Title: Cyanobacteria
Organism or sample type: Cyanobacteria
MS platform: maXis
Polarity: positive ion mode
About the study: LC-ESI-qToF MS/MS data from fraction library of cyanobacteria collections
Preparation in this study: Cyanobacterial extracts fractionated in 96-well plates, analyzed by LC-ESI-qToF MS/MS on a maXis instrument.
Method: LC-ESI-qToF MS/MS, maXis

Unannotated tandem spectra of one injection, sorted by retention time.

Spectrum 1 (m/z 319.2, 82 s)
- 119.0; 7.1
- 141.4; 6.7
- 146.0; 9.8
- 147.9; 5.2
- 163.0; 100.0
- 181.0; 14.2
- 182.0; 6.9
- 183.0; 4.7
- 215.0; 7.8
- 239.1; 7.4
- 240.3; 6.6
- 241.0; 41.1
- 243.0; 6.0
- 259.0; 15.7
- 319.1; 8.6
- 319.2; 5.9

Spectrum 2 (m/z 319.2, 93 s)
- 110.9; 7.8
- 126.9; 9.8
- 163.0; 100.0
- 165.0; 5.5
- 171.0; 10.0
- 181.0; 17.8
- 241.0; 21.3
- 243.0; 7.2
- 256.9; 9.2
- 259.0; 7.2
- 269.8; 7.8
- 310.9; 8.8
- 319.2; 13.3

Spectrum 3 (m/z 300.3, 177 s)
- 101.0; 3.4
- 107.2; 3.4
- 108.0; 3.0
- 140.1; 6.5
- 153.2; 4.4
- 161.0; 3.9
- 163.0; 5.6
- 167.0; 3.8
- 208.2; 4.1
- 209.1; 5.3
- 215.1; 3.4
- 219.1; 3.1
- 220.9; 3.7
- 233.0; 3.4
- 239.3; 4.1
- 241.0; 3.3
- 257.2; 7.6
- 263.7; 3.5
- 264.2; 3.1
- 268.9; 3.4
- 300.0; 3.5
- 300.3; 100.0

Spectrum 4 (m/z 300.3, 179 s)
- 108.0; 3.0
- 116.6; 2.8
- 123.1; 3.1
- 140.1; 7.5
- 174.2; 3.0
- 177.0; 3.2
- 177.9; 2.9
- 207.2; 3.8
- 210.2; 3.2
- 220.9; 4.6
- 221.9; 2.8
- 222.9; 3.9
- 228.5; 3.1
- 232.5; 3.1
- 235.2; 4.8
- 239.1; 3.1
- 248.9; 3.4
- 257.2; 3.0
- 263.7; 5.8
- 274.5; 3.0
- 298.4; 6.5
- 300.3; 100.0

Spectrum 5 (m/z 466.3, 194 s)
- 157.1; 3.2
- 159.1; 2.9
- 187.1; 3.2
- 199.1; 4.2
- 209.1; 7.8
- 225.2; 3.9
- 227.1; 8.3
- 227.2; 4.3
- 302.2; 3.4
- 304.2; 2.9
- 319.2; 7.0
- 337.3; 23.2
- 338.3; 8.2
- 412.3; 100.0
- 413.3; 36.0
- 414.3; 5.1
- 430.3; 52.7
- 431.3; 20.9
- 432.3; 4.7
- 448.3; 16.4
- 449.3; 4.4
- 466.3; 13.7

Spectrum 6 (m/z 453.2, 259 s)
- 88.9; 5.3
- 249.7; 5.3
- 272.0; 3.9
- 277.2; 6.1
- 280.2; 4.2
- 306.9; 5.8
- 340.8; 4.5
- 342.3; 5.0
- 353.6; 3.9
- 377.5; 4.4
- 451.4; 3.8
- 453.2; 100.0
- 453.3; 4.6

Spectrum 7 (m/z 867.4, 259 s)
- 271.0; 3.6
- 323.0; 3.9
- 337.2; 3.5
- 416.9; 3.6
- 437.2; 3.1
- 452.9; 3.8
- 453.2; 100.0
- 453.3; 4.2
- 453.9; 4.0
- 454.2; 17.1
- 455.2; 16.8
- 456.2; 9.2
- 515.0; 3.8
- 722.2; 4.1
- 723.7; 4.0
- 760.3; 5.0
- 795.9; 3.7
- 817.8; 3.7

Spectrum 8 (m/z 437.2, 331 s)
- 159.0; 5.2
- 227.0; 11.5
- 252.6; 6.3
- 297.8; 6.6
- 315.8; 5.9
- 344.9; 5.5
- 350.0; 5.2
- 354.2; 5.0
- 357.2; 5.6
- 363.1; 5.3
- 371.2; 5.3
- 401.0; 5.6
- 402.0; 5.5
- 430.0; 5.5
- 434.3; 6.2
- 437.2; 100.0

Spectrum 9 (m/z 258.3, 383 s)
- 95.1; 5.3
- 109.1; 5.5
- 128.9; 4.4
- 133.1; 5.8
- 134.9; 5.3
- 164.9; 4.4
- 180.0; 4.2
- 181.0; 5.0
- 181.1; 5.1
- 189.2; 4.5
- 197.5; 5.5
- 218.9; 6.4
- 234.6; 5.2
- 250.2; 4.6
- 252.9; 4.4
- 255.7; 4.4
- 256.1; 4.2
- 256.3; 40.5
- 258.3; 100.0

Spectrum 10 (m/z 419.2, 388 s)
- 126.0; 7.8
- 134.0; 5.6
- 227.0; 6.2
- 285.1; 5.9
- 288.9; 6.9
- 294.9; 7.4
- 308.3; 5.6
- 309.1; 5.6
- 320.9; 7.1
- 321.1; 5.6
- 341.1; 5.3
- 346.9; 5.4
- 354.8; 7.8
- 364.4; 6.3
- 373.2; 5.9
- 391.8; 5.7
- 401.7; 8.9
- 416.3; 6.3
- 417.3; 10.1
- 419.2; 100.0
- 419.2; 11.6
- 419.3; 5.9

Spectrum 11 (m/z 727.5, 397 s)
- 159.0; 7.3
- 186.1; 5.7
- 313.3; 5.5
- 322.9; 7.3
- 350.9; 6.7
- 382.9; 6.0
- 499.0; 5.4
- 558.8; 5.4
- 570.9; 5.4
- 641.3; 5.5
- 644.4; 5.2
- 727.5; 100.0

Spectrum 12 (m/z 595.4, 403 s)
- 110.0; 3.7
- 123.9; 4.0
- 171.1; 4.2
- 199.1; 7.6
- 227.0; 2.8
- 228.0; 4.4
- 259.1; 4.6
- 298.0; 5.2
- 369.1; 4.0
- 372.0; 4.0
- 376.2; 3.7
- 389.2; 3.8
- 402.8; 4.1
- 446.8; 3.7
- 498.4; 4.2
- 509.3; 14.4
- 510.3; 3.5
- 527.2; 3.8
- 595.4; 100.0
- 595.5; 4.2

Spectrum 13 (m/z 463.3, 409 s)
- 135.1; 6.0
- 156.1; 4.2
- 157.1; 5.9
- 175.1; 8.7
- 186.1; 7.2
- 243.1; 5.3
- 297.4; 8.1
- 337.2; 10.8
- 377.2; 4.8
- 419.2; 5.4
- 463.3; 100.0

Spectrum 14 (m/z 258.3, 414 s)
- 56.0; 3.3
- 66.8; 4.8
- 112.4; 3.7
- 119.1; 3.0
- 144.3; 3.2
- 149.1; 3.7
- 160.0; 4.2
- 161.0; 3.5
- 164.1; 2.9
- 180.0; 3.7
- 192.9; 3.3
- 218.6; 3.7
- 227.1; 3.2
- 240.1; 5.0
- 240.2; 3.4
- 240.6; 3.4
- 241.9; 3.1
- 245.1; 3.2
- 246.4; 3.0
- 258.0; 3.5
- 258.2; 3.3
- 258.3; 100.0

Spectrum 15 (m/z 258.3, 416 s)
- 103.1; 7.0
- 104.6; 5.0
- 127.1; 7.0
- 151.0; 6.7
- 179.0; 5.0
- 180.0; 5.0
- 186.1; 6.6
- 204.1; 5.1
- 204.5; 5.6
- 205.0; 5.0
- 224.2; 6.0
- 227.6; 6.2
- 233.0; 5.1
- 236.1; 5.8
- 236.6; 7.5
- 240.3; 4.7
- 240.3; 6.3
- 243.0; 5.0
- 256.3; 10.4
- 256.3; 12.6
- 258.3; 100.0

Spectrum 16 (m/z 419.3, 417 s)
- 150.0; 4.3
- 206.9; 4.2
- 216.9; 3.5
- 239.1; 5.3
- 285.1; 3.9
- 289.0; 4.3
- 294.1; 4.6
- 328.9; 4.9
- 331.6; 4.2
- 350.9; 4.3
- 352.9; 4.6
- 354.0; 4.1
- 357.9; 3.9
- 359.8; 4.4
- 377.9; 4.2
- 405.7; 4.2
- 417.3; 4.5
- 417.8; 4.7
- 419.2; 21.8
- 419.3; 100.0
- 419.4; 4.7
- 419.6; 4.5

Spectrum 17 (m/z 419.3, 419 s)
- 111.0; 9.5
- 126.2; 8.3
- 155.0; 8.7
- 183.0; 8.9
- 221.1; 7.5
- 226.1; 7.0
- 251.1; 7.1
- 309.2; 7.3
- 353.9; 9.1
- 363.1; 7.0
- 385.2; 7.3
- 395.2; 6.8
- 417.3; 7.0
- 419.2; 38.6
- 419.3; 100.0

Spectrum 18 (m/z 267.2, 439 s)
- 57.8; 15.6
- 125.1; 18.7
- 137.3; 14.9
- 140.9; 19.8
- 162.3; 17.9
- 171.1; 14.1
- 187.1; 13.7
- 194.1; 17.2
- 218.9; 13.7
- 221.2; 14.5
- 245.9; 16.4
- 251.2; 14.1
- 251.2; 14.1
- 264.1; 17.6
- 265.2; 20.6
- 267.0; 13.4
- 267.1; 16.8
- 267.2; 100.0

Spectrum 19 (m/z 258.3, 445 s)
- 106.1; 4.9
- 121.1; 6.4
- 125.1; 5.7
- 133.1; 5.0
- 145.0; 4.4
- 145.2; 5.4
- 157.1; 7.1
- 163.2; 5.1
- 190.0; 5.5
- 193.2; 4.4
- 197.0; 5.3
- 199.0; 5.1
- 207.2; 4.1
- 219.1; 4.4
- 223.0; 4.6
- 225.2; 4.8
- 227.0; 5.4
- 240.3; 4.3
- 241.2; 4.9
- 256.3; 9.9
- 258.1; 4.3
- 258.3; 100.0

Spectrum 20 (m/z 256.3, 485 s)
- 56.8; 2.5
- 97.1; 2.7
- 103.1; 3.5
- 116.1; 3.1
- 130.1; 2.9
- 135.1; 3.1
- 142.4; 2.4
- 151.4; 2.9
- 159.2; 3.4
- 162.0; 2.9
- 176.6; 3.7
- 187.8; 3.5
- 191.2; 2.6
- 194.2; 2.4
- 197.7; 3.0
- 231.0; 2.5
- 239.1; 3.4
- 251.1; 2.7
- 253.1; 2.9
- 256.0; 3.0
- 256.1; 3.0
- 256.3; 100.0

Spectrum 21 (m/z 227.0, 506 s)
- 118.9; 73.6
- 121.1; 75.5
- 135.0; 83.0
- 144.0; 73.6
- 145.9; 77.3
- 146.0; 79.2
- 156.8; 77.3
- 159.0; 94.3
- 176.1; 77.3
- 177.4; 75.5
- 184.0; 100.0
- 184.1; 69.8
- 186.1; 88.7
- 189.2; 69.8
- 206.6; 71.7
- 210.2; 92.4
- 225.2; 69.8
- 227.1; 56.6

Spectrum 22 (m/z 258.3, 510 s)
- 68.8; 5.6
- 82.4; 5.2
- 92.1; 5.7
- 124.1; 9.3
- 136.8; 7.0
- 149.1; 5.3
- 158.2; 6.4
- 165.0; 5.9
- 178.0; 6.3
- 184.8; 5.3
- 191.0; 5.2
- 192.7; 5.3
- 203.0; 4.9
- 208.1; 6.0
- 218.1; 6.8
- 219.2; 7.4
- 256.3; 29.2
- 256.3; 10.2
- 258.3; 100.0

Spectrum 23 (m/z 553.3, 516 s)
- 135.1; 5.8
- 159.0; 5.7
- 201.0; 5.8
- 261.0; 5.5
- 280.9; 7.4
- 288.9; 6.2
- 346.8; 6.5
- 346.9; 7.1
- 352.9; 5.5
- 418.8; 6.2
- 430.8; 6.2
- 438.9; 5.7
- 458.2; 7.6
- 486.9; 4.6
- 490.0; 6.5
- 498.9; 5.7
- 504.8; 5.5
- 511.9; 5.7
- 515.0; 5.5
- 529.5; 8.8
- 553.3; 100.0
- 553.5; 6.3

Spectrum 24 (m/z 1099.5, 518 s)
- 227.0; 4.8
- 247.7; 7.1
- 256.0; 6.9
- 326.0; 7.5
- 354.6; 6.9
- 362.9; 6.9
- 566.9; 8.9
- 569.2; 100.0
- 570.2; 32.5
- 571.2; 29.0
- 572.2; 13.7
- 572.3; 9.9
- 883.2; 7.1
- 935.7; 8.5
- 981.7; 8.1
- 1001.2; 8.7
- 1009.2; 6.9
- 1013.7; 8.3
- 1061.2; 7.5
- 1070.6; 7.5

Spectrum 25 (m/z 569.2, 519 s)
- 102.7; 1.6
- 220.9; 2.6
- 227.0; 5.3
- 235.1; 1.8
- 250.9; 2.4
- 261.0; 1.6
- 263.1; 2.0
- 283.3; 2.4
- 284.5; 1.7
- 294.9; 1.9
- 313.3; 1.6
- 321.2; 2.0
- 362.9; 5.3
- 363.9; 1.6
- 366.9; 1.7
- 371.2; 2.3
- 393.8; 1.9
- 433.0; 1.6
- 539.5; 1.8
- 552.5; 1.9
- 555.5; 2.0
- 569.2; 100.0

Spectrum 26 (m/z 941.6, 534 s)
- 226.9; 6.3
- 243.9; 3.9
- 269.0; 4.0
- 294.9; 3.6
- 351.7; 3.5
- 485.0; 4.4
- 526.8; 3.8
- 541.1; 3.6
- 659.4; 5.3
- 685.4; 14.6
- 716.8; 3.9
- 760.8; 4.0
- 814.9; 4.1
- 816.9; 4.1
- 848.3; 5.1
- 866.2; 3.6
- 894.3; 3.7
- 899.2; 3.8
- 901.0; 3.6
- 939.6; 3.7
- 941.6; 100.0
- 941.8; 3.6

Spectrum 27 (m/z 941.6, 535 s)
- 226.9; 11.0
- 292.2; 5.7
- 339.3; 5.7
- 361.2; 4.7
- 375.1; 4.6
- 420.8; 4.2
- 431.9; 4.6
- 450.9; 5.5
- 498.9; 4.2
- 567.9; 4.5
- 659.4; 3.9
- 662.6; 4.1
- 780.6; 4.2
- 783.7; 4.8
- 831.7; 5.3
- 845.2; 4.3
- 851.6; 4.3
- 877.3; 4.9
- 892.2; 5.2
- 940.0; 6.0
- 941.6; 100.0
- 941.8; 3.9

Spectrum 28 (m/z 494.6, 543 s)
- 221.0; 9.4
- 225.0; 9.4
- 226.9; 22.7
- 242.3; 7.5
- 288.9; 7.7
- 290.8; 9.4
- 407.3; 8.2
- 430.9; 7.5
- 459.3; 8.2
- 494.6; 100.0

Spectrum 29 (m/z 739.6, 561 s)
- 174.9; 10.5
- 227.0; 9.7
- 273.1; 8.9
- 274.4; 7.8
- 282.3; 7.2
- 339.3; 7.6
- 357.0; 8.0
- 361.9; 7.2
- 378.6; 7.4
- 381.3; 100.0
- 382.3; 7.4
- 382.3; 32.2
- 383.3; 8.7
- 383.3; 7.8
- 423.4; 8.5
- 430.9; 7.4
- 436.9; 9.1
- 616.5; 6.6
- 630.8; 11.5
- 735.5; 5.2
- 737.5; 7.6

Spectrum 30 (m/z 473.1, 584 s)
- 116.1; 9.5
- 172.1; 15.7
- 173.1; 7.3
- 174.1; 7.7
- 201.0; 8.8
- 268.0; 8.2
- 286.0; 9.7
- 288.0; 7.7
- 331.0; 8.2
- 336.9; 9.7
- 395.2; 10.3
- 435.0; 11.0
- 438.3; 8.6
- 471.1; 100.0
- 471.3; 16.8
- 473.1; 72.9
- 473.3; 12.7
- 473.4; 8.0
